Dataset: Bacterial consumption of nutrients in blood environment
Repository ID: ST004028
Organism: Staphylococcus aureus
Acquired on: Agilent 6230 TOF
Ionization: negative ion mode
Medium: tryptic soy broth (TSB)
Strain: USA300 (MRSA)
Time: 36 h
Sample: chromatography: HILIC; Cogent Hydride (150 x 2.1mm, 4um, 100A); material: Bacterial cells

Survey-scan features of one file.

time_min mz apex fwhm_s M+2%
2.09 380.939 2.5e4 11 -
2.09 500.970 1.7e4 10 -
2.09 326.036 1.0e4 11 -
2.09 918.108 6.5e3 9 -
2.09 981.351 6.2e3 14 -
2.11 965.064 1.3e4 13 -
2.11 187.000 1.1e4 30 -
2.11 1183.003 6.9e3 9 -
2.11 846.895 6.6e3 11 -
2.13 628.956 3.1e4 12 -
2.13 566.217 1.3e4 21 -
2.14 606.975 7.6e3 10 -
2.14 537.193 6.5e3 14 -
2.16 250.971 1.6e4 13 -
2.16 428.072 6.7e3 7 -
2.16 152.995 6.5e3 13 -
2.21 565.132 2.0e4 16 -
2.21 483.146 1.7e4 22 -
2.21 865.996 6.2e3 14 -
2.23 670.040 1.4e4 15 -
2.24 550.083 5.1e4 14 -
2.24 768.018 2.5e4 13 -
2.24 586.853 2.2e4 30 -
2.24 354.124 9.0e3 16 -
2.26 467.154 3.0e4 31 -
2.26 908.149 2.9e4 10 15
2.26 513.157 1.9e4 19 -
2.26 788.192 1.6e4 10 -
2.26 1126.083 8.8e3 11 -
2.26 887.978 6.8e3 15 -
2.28 1006.127 1.4e4 10 -
2.28 421.005 1.0e4 19 -
2.28 490.880 6.2e3 31 -
2.29 392.903 3.1e4 35 -
2.29 810.171 1.8e4 11 -
2.29 596.192 6.6e3 21 -
2.31 496.073 1.1e4 14 -
2.34 523.180 2.9e4 13 13
2.34 839.092 8.9e3 16 -
2.34 439.122 7.1e3 14 -
2.36 621.157 3.4e4 14 -
2.36 907.059 1.8e4 11 -
2.36 689.125 1.5e4 10 -
2.36 741.117 8.6e3 15 -
2.36 611.799 6.7e3 33 -
2.38 809.082 4.8e4 11 9
2.38 711.105 2.4e4 12 -
2.38 1027.017 1.3e4 12 -
2.38 395.190 8.7e3 11 -
2.38 1124.996 8.4e3 13 -
2.38 929.043 8.3e3 11 -
2.38 537.097 7.8e3 13 -
2.39 636.173 2.0e4 18 -
2.39 384.080 1.7e4 25 -
2.39 608.196 1.3e4 10 -
2.39 1015.378 9.0e3 14 -
2.39 496.862 6.3e3 34 -
2.41 482.057 1.5e4 25 -
2.41 391.904 8.1e3 35 -
2.41 1069.146 6.2e3 23 -
2.43 917.401 5.1e4 14 16
2.43 819.424 4.2e4 14 14
2.43 1037.359 8.6e3 6 -
2.44 608.835 2.7e4 34 -
2.44 831.122 1.6e4 17 -
2.44 951.082 1.6e4 16 -
2.44 583.198 1.2e4 20 -
2.44 853.105 1.1e4 18 -
2.44 612.800 9.1e3 34 -
2.44 972.174 7.4e3 22 -
2.44 672.177 7.3e3 20 -
2.46 1135.337 1.3e4 13 -
2.46 514.829 1.1e4 36 -
2.48 551.117 1.2e4 13 -
2.49 747.236 2.8e4 15 11
2.49 971.169 1.9e4 22 -
2.49 453.136 1.6e4 14 -
2.49 965.171 1.1e4 13 -
2.49 652.220 9.3e3 17 -
2.49 370.063 7.3e3 21 -
2.49 318.886 6.1e3 25 -
2.51 649.259 3.7e4 14 9
2.51 510.159 1.5e4 20 -
2.51 543.135 8.6e3 23 -
2.53 414.875 1.3e4 45 -
2.53 632.790 9.4e3 28 -
2.53 867.196 9.3e3 15 -
2.53 924.748 6.4e3 31 -
2.54 414.091 3.0e4 20 -
2.54 826.771 2.5e4 33 -
2.54 717.804 1.7e4 21 -
2.54 873.192 1.7e4 23 -
2.54 655.227 1.3e4 14 -
2.54 651.097 8.6e3 30 -
2.54 608.144 7.6e3 13 -
2.56 766.791 9.5e3 20 -
2.56 513.822 8.7e3 35 -
2.58 536.008 1.9e4 20 -
2.58 512.070 1.2e4 18 -
2.59 668.814 2.0e4 24 -
2.59 429.031 8.4e3 12 -
2.59 730.784 6.6e3 30 -
2.59 729.786 6.5e3 14 -
2.59 318.889 6.2e3 14 -
2.61 62.964 1.1e4 46 -
2.61 1038.000 7.0e3 16 -
2.61 514.885 6.0e3 12 -
2.63 655.966 1.8e4 18 -
2.63 581.091 1.0e4 20 -
2.63 685.240 1.0e4 21 -
2.64 614.206 2.8e4 19 -
2.64 1115.949 2.3e4 35 13
2.64 638.206 2.2e4 17 14
2.64 143.977 1.2e4 68 -
2.64 777.783 1.0e4 17 -
2.64 308.939 7.3e3 48 -
2.66 619.825 1.3e4 22 -
2.66 224.865 8.7e3 62 -
2.68 291.049 6.2e3 15 -
2.68 799.026 6.1e3 19 -
2.69 229.042 1.3e4 11 -
2.69 557.990 9.6e3 20 -
2.69 946.729 9.3e3 26 -
2.69 985.897 8.0e3 16 -
2.69 239.075 6.4e3 11 -
2.71 335.961 4.1e4 31 -
2.71 1017.971 3.9e4 39 -
2.71 409.143 3.3e4 27 -
2.71 423.159 3.1e4 29 -
2.71 887.919 1.7e4 18 -
2.71 701.048 1.3e4 17 -
2.71 242.076 9.6e3 21 -
2.71 432.856 9.2e3 47 -
2.71 540.175 6.8e3 18 -
2.71 380.084 6.3e3 15 -
2.71 748.374 6.3e3 17 -
2.71 564.206 6.3e3 12 -
2.71 797.366 6.1e3 13 -
2.73 848.752 1.7e4 30 -
2.73 352.889 1.6e4 27 -
2.73 395.126 1.4e4 21 -
2.73 98.973 1.4e4 79 -
2.74 550.024 2.8e4 18 -
2.74 212.910 2.4e4 24 -
2.74 334.880 1.8e4 38 -
2.74 1009.160 1.3e4 13 -
2.74 679.806 1.1e4 25 -
2.74 941.315 9.4e3 18 -
2.76 572.005 3.6e4 20 -
2.76 789.941 1.8e4 19 -
2.76 437.174 1.5e4 28 -
2.76 568.200 1.4e4 13 -
2.76 665.162 8.2e3 17 -
2.76 625.221 8.0e3 21 -
2.76 791.226 7.9e3 15 -
2.78 268.988 1.5e4 24 -
2.78 498.056 8.6e3 18 -
2.78 394.955 8.1e3 29 -
2.78 278.034 6.0e3 5 -
2.79 282.961 4.6e4 31 -
2.79 307.006 4.3e4 31 -
2.79 159.964 4.3e4 48 -
2.79 1056.969 3.7e4 27 -
2.79 453.051 3.5e4 20 -
2.79 911.184 3.0e4 14 13
2.79 296.980 1.8e4 20 -
2.79 197.893 1.3e4 38 -
2.79 1129.120 1.2e4 13 -
2.79 612.158 1.2e4 22 -
2.79 1031.144 1.2e4 13 -
2.79 1057.938 1.1e4 17 -
2.79 523.091 1.0e4 13 -
2.79 522.092 8.3e3 17 -
2.79 1007.879 7.4e3 17 -
2.79 363.117 6.6e3 18 -
2.79 178.884 6.1e3 26 -
2.81 1158.987 3.1e4 30 17
2.81 1055.895 2.4e4 33 -
2.81 813.210 2.1e4 14 -
2.81 301.057 7.5e3 42 -
2.81 426.117 7.4e3 6 -
2.81 540.161 7.0e3 4 -
2.83 254.911 1.9e4 26 -
2.83 272.923 1.3e4 22 -
2.83 337.053 6.5e3 23 -
2.84 595.271 2.9e4 15 -
2.84 424.110 1.9e4 20 -
2.84 277.034 1.6e4 34 -
2.84 691.964 1.1e4 18 -
2.84 553.122 1.1e4 49 -
2.84 439.078 9.3e3 9 -
2.84 715.231 7.3e3 13 -
2.84 739.786 6.2e3 20 -
2.84 933.169 6.1e3 12 -
2.84 573.009 6.1e3 22 -
2.86 400.075 2.6e4 21 13
2.86 146.922 2.3e4 61 -
2.86 554.178 1.2e4 38 -
2.86 474.031 1.2e4 19 -
2.86 909.901 6.9e3 15 -
2.86 409.073 6.4e3 13 -
2.86 1023.114 6.1e3 29 -
2.88 355.072 3.9e4 20 -
2.88 395.058 1.8e4 22 -
2.88 454.045 1.1e4 4 -
2.88 393.073 8.8e3 8 -
2.88 376.054 7.2e3 17 -
2.88 593.988 6.0e3 18 -
2.89 314.904 5.1e4 75 -
2.89 142.928 3.0e4 61 -
2.89 133.923 2.6e4 56 -
2.89 750.775 2.5e4 27 -
2.89 168.987 1.7e4 55 -
2.89 271.992 1.7e4 18 -
2.89 385.134 1.6e4 20 -
2.89 312.059 1.3e4 12 -
2.89 495.090 8.4e3 17 -
2.91 256.092 4.9e4 21 -
2.91 485.123 1.4e4 28 -
2.91 278.040 7.0e3 21 -
2.91 1067.930 7.0e3 40 -
2.91 226.014 6.5e3 7 -
2.93 115.920 4.4e4 61 -
2.93 370.041 3.0e4 14 -
2.93 132.866 2.6e4 86 -
2.93 709.242 1.9e4 15 -
2.93 308.063 1.1e4 9 -
2.93 124.992 7.4e3 45 -
2.93 870.734 6.4e3 20 -
2.93 514.109 6.3e3 17 -
2.94 532.840 5.3e4 35 -
2.94 765.210 5.2e4 15 11
2.94 292.069 4.2e4 20 -
2.94 114.932 4.1e4 57 -
2.94 652.799 2.8e4 33 -
2.94 885.169 2.4e4 15 -
2.94 246.065 2.1e4 14 -
2.94 1005.127 1.3e4 15 -
2.94 181.022 8.6e3 12 -
2.94 772.758 8.4e3 31 -
2.94 1103.104 8.3e3 14 -
2.94 174.946 7.5e3 39 -
2.94 284.916 6.2e3 15 -
2.94 326.993 6.1e3 28 -
2.96 154.966 1.4e4 99 -
2.96 539.124 6.4e3 13 -
2.98 216.927 2.5e4 62 -
2.98 83.975 1.5e4 46 -
2.98 469.099 1.3e4 37 -
2.98 295.014 1.3e4 11 -
2.98 240.994 8.8e3 31 -
2.99 434.863 2.9e4 39 -
2.99 787.192 2.4e4 16 -
2.99 611.264 2.3e4 14 -
2.99 279.048 2.0e4 10 -
2.99 554.822 2.0e4 42 -
2.99 140.931 1.5e4 90 -
2.99 674.781 1.2e4 37 -
2.99 130.927 1.1e4 35 -
2.99 453.056 1.1e4 6 -
2.99 406.076 8.1e3 20 -
3.01 217.046 5.1e4 12 -
3.01 219.044 1.8e4 14 -
3.01 580.199 1.6e4 17 -
3.01 689.216 1.1e4 15 -
3.01 907.150 1.0e4 16 -
3.01 437.163 8.9e3 7 -
3.01 737.239 7.7e3 17 -
3.01 809.176 7.3e3 17 -
3.01 314.055 7.1e3 17 -
3.01 683.210 7.1e3 19 -
3.03 113.934 1.0e4 48 -
3.03 200.065 9.7e3 10 -
3.03 418.005 8.4e3 13 -
3.03 84.976 6.1e3 38 -
3.04 298.043 2.5e4 11 -
3.04 137.967 2.2e4 112 -
3.04 236.044 2.1e4 12 -
3.04 395.117 1.1e4 9 -
3.04 526.136 1.0e4 26 -
3.04 199.002 7.8e3 45 -
3.04 496.139 7.6e3 24 -
3.04 79.957 7.2e3 47 -
3.04 610.199 6.8e3 11 -
3.04 644.284 6.6e3 20 -
3.06 983.994 2.0e4 98 -
3.06 564.207 1.7e4 14 -
3.06 409.134 1.5e4 5 -
3.06 480.120 8.5e3 13 -
3.06 571.243 7.4e3 11 -
3.06 269.129 6.2e3 25 -
3.06 914.307 6.1e3 10 -
3.08 659.952 2.4e4 18 -
3.08 523.089 9.7e3 9 -
3.08 335.068 8.9e3 22 -
3.08 545.117 7.3e3 7 -
3.08 662.185 6.0e3 14 -
3.09 81.978 4.0e4 58 -
3.09 539.993 2.9e4 15 -
3.09 231.931 2.2e4 97 -
3.09 455.104 1.7e4 24 -
3.09 466.228 1.4e4 14 -
3.09 681.934 1.2e4 23 -
3.09 779.912 1.1e4 19 -
3.09 434.142 8.6e3 13 -
3.09 516.141 8.1e3 17 -
3.09 496.236 7.7e3 16 -
3.09 504.149 6.9e3 14 -
3.09 581.207 6.5e3 15 -
3.09 297.076 6.4e3 25 -
3.11 561.975 2.0e4 22 -
3.11 518.198 1.2e4 21 -
3.11 141.923 1.1e4 90 -
3.11 509.087 9.6e3 11 -
3.11 171.009 9.6e3 93 -
3.11 448.079 7.4e3 7 -
3.11 386.081 7.1e3 5 -
3.11 959.986 6.5e3 56 -
3.11 596.182 6.2e3 15 -
3.13 350.039 1.2e4 12 -
3.13 390.878 8.2e3 5 -
3.13 348.035 7.5e3 14 -
3.13 689.088 7.1e3 16 -
3.13 549.093 6.3e3 14 -
3.14 234.988 2.8e4 104 -
3.14 482.222 2.6e4 13 -
3.14 540.153 1.7e4 30 -
3.14 124.954 1.4e4 100 -
3.14 509.081 1.2e4 14 -
3.14 402.002 9.4e3 34 -
3.14 362.028 8.6e3 26 -
3.14 501.125 7.8e3 19 -
3.14 542.149 7.0e3 12 -
3.14 639.298 6.6e3 4 -
3.14 649.467 6.6e3 25 -
3.16 801.894 8.3e3 23 -
3.18 345.044 1.7e4 19 -
3.18 464.000 1.4e4 26 -
3.18 457.098 1.2e4 23 -
3.18 583.957 1.0e4 26 -
3.18 570.151 7.9e3 13 -
3.18 1057.924 6.7e3 8 -
3.18 412.029 6.4e3 20 -
3.18 516.149 6.2e3 9 -
3.18 672.198 6.1e3 6 -
3.19 587.250 2.6e4 61 -
3.19 271.990 1.9e4 40 -
3.19 828.230 1.3e4 28 -
3.19 576.804 1.1e4 46 -
3.19 211.030 9.9e3 64 -
3.19 906.457 9.3e3 19 -
3.19 502.168 8.0e3 7 -
3.19 247.049 7.2e3 6 -
3.19 284.914 7.0e3 19 -
3.19 497.230 6.5e3 8 -
3.21 471.113 1.5e4 30 -
3.21 273.111 1.2e4 10 -
3.21 252.906 1.2e4 58 -
3.21 603.246 1.1e4 13 -
3.21 556.143 1.0e4 29 -
3.21 521.955 6.3e3 32 -
3.23 184.985 2.3e4 48 -
3.23 336.886 1.8e4 58 -
3.23 567.187 1.5e4 19 -
3.23 456.845 1.4e4 47 -
3.23 193.025 1.3e4 55 -
3.23 703.916 8.7e3 27 -
3.23 639.302 8.4e3 17 -
3.23 481.127 7.6e3 22 -
3.23 510.164 7.4e3 10 -
3.23 549.099 6.5e3 12 -
3.24 313.107 1.2e4 7 -
3.24 456.156 1.2e4 7 -
3.24 969.296 9.1e3 15 -
3.24 909.468 8.2e3 23 -
3.24 231.047 7.9e3 11 -
3.24 248.037 6.5e3 12 -
3.26 411.099 4.5e4 25 -
3.26 441.095 3.0e4 14 -
3.26 849.339 2.4e4 16 -
3.26 512.106 1.2e4 10 -
3.26 451.131 1.1e4 12 -
3.26 210.037 6.9e3 12 -
3.26 570.163 6.8e3 24 -
3.28 751.362 4.3e4 17 -
3.28 479.117 3.1e4 35 -
3.28 439.092 2.6e4 29 -
3.28 427.085 2.0e4 22 -
3.28 136.972 1.8e4 112 -
3.28 478.169 1.7e4 30 -
3.28 273.102 1.5e4 10 -
3.28 225.056 1.4e4 16 -
3.28 480.150 1.1e4 18 -
3.28 467.117 1.1e4 6 -
3.28 211.027 9.3e3 9 -
3.28 472.160 9.1e3 8 -
3.28 256.062 8.6e3 14 -
3.28 871.321 7.1e3 11 -
3.28 585.278 6.5e3 11 -
3.29 192.022 4.0e4 50 -
